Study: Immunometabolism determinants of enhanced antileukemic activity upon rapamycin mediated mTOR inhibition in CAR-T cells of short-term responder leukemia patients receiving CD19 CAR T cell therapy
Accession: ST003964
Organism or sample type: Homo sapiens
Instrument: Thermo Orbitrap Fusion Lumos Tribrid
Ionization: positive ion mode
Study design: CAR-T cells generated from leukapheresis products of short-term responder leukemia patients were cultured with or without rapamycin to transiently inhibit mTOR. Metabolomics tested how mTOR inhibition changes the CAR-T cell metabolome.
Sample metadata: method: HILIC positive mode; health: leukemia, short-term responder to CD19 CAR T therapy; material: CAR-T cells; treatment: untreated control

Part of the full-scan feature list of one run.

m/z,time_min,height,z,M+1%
130.159,11.91,3.5e5,-,-
267.027,11.91,2.5e5,-,-
226.050,11.91,2.3e5,-,-
310.999,11.91,2.0e5,-,-
284.999,11.91,1.3e5,-,-
102.128,11.92,6.6e5,-,-
318.065,11.92,1.6e5,-,-
106.050,11.94,4.6e5,-,-
203.053,11.94,3.8e5,-,-
279.039,11.94,1.4e5,-,-
150.014,11.95,3.7e5,-,-
299.065,11.95,2.6e5,-,-
255.101,11.96,1.2e6,1,10
277.083,11.96,6.1e5,1,10
80.948,11.97,1.2e5,-,-
74.096,11.98,1.4e6,-,-
345.076,11.98,1.2e5,-,-
81.045,11.99,4.4e5,-,-
259.028,11.99,1.1e5,-,-
231.029,12.00,1.9e5,-,-
296.984,12.00,1.5e5,-,-
212.034,12.00,1.1e5,-,-
130.159,12.01,3.7e5,-,-
331.060,12.01,1.8e5,-,-
249.002,12.01,1.7e5,-,-
87.055,12.02,3.2e5,-,-
116.034,12.02,1.5e5,-,-
414.063,12.03,3.3e5,-,-
122.081,12.03,3.1e5,-,-
229.118,12.03,1.5e5,-,-
392.080,12.03,1.4e5,-,-
155.043,12.03,1.1e5,-,-
198.053,12.04,8.6e5,1,6
102.128,12.04,6.5e5,-,-
195.003,12.04,5.9e5,-,-
453.101,12.04,4.4e5,1,14
475.082,12.04,3.9e5,-,-
431.119,12.04,3.0e5,-,-
497.065,12.04,2.6e5,1,22
314.031,12.04,2.3e5,-,-
184.037,12.04,1.8e5,-,-
365.105,12.04,1.6e5,-,-
98.984,12.04,1.5e5,-,-
386.063,12.04,1.3e5,-,-
271.983,12.04,1.2e5,-,-
379.986,12.04,1.1e5,-,-
408.046,12.04,1.1e5,-,-
336.013,12.04,1.1e5,-,-
198.085,12.07,2.7e5,-,-
176.103,12.08,3.1e5,-,-
159.076,12.08,1.8e5,-,-
146.980,12.09,1.3e6,-,-
253.011,12.09,2.1e5,-,-
270.984,12.09,1.2e5,-,-
124.087,12.10,5.0e5,-,-
128.954,12.10,1.4e5,-,-
486.168,12.11,7.2e5,1,20
508.150,12.11,4.2e5,1,21
175.001,12.14,3.1e5,-,-
202.000,12.14,2.6e5,-,-
241.023,12.14,2.3e5,-,-
236.998,12.14,2.0e5,-,-
214.969,12.14,1.8e5,-,-
333.086,12.14,1.4e5,-,-
139.988,12.15,8.7e5,-,-
81.045,12.15,4.6e5,-,-
239.978,12.16,1.2e5,-,-
202.994,12.17,3.4e5,-,-
386.026,12.18,1.2e5,-,-
427.044,12.20,2.5e5,1,13
468.020,12.20,1.9e5,-,-
717.115,12.20,1.5e5,-,-
414.016,12.21,2.1e5,-,-
238.967,12.21,1.1e5,-,-
173.021,12.22,4.0e5,-,-
195.003,12.22,1.7e5,-,-
485.993,12.22,1.2e5,-,-
542.066,12.23,2.6e5,1,17
175.985,12.23,2.5e5,-,-
403.990,12.23,2.0e5,-,-
695.133,12.23,1.5e5,1,30
446.038,12.23,1.5e5,-,-
139.018,12.23,1.1e5,-,-
142.035,12.23,1.1e5,-,-
216.985,12.24,5.7e5,-,-
130.159,12.24,3.3e5,-,-
564.047,12.24,1.4e5,-,-
106.086,12.27,7.7e5,-,-
141.983,12.28,3.3e5,-,-
315.964,12.28,1.2e5,-,-
81.045,12.29,4.2e5,-,-
222.005,12.29,1.8e5,-,-
184.046,12.30,1.1e5,-,-
200.023,12.31,7.6e5,-,-
294.006,12.31,2.0e5,-,-
176.997,12.31,1.3e5,-,-
199.999,12.31,1.1e5,-,-
325.043,12.32,1.3e6,1,12
347.025,12.32,7.2e5,-,-
369.007,12.32,5.8e5,1,11
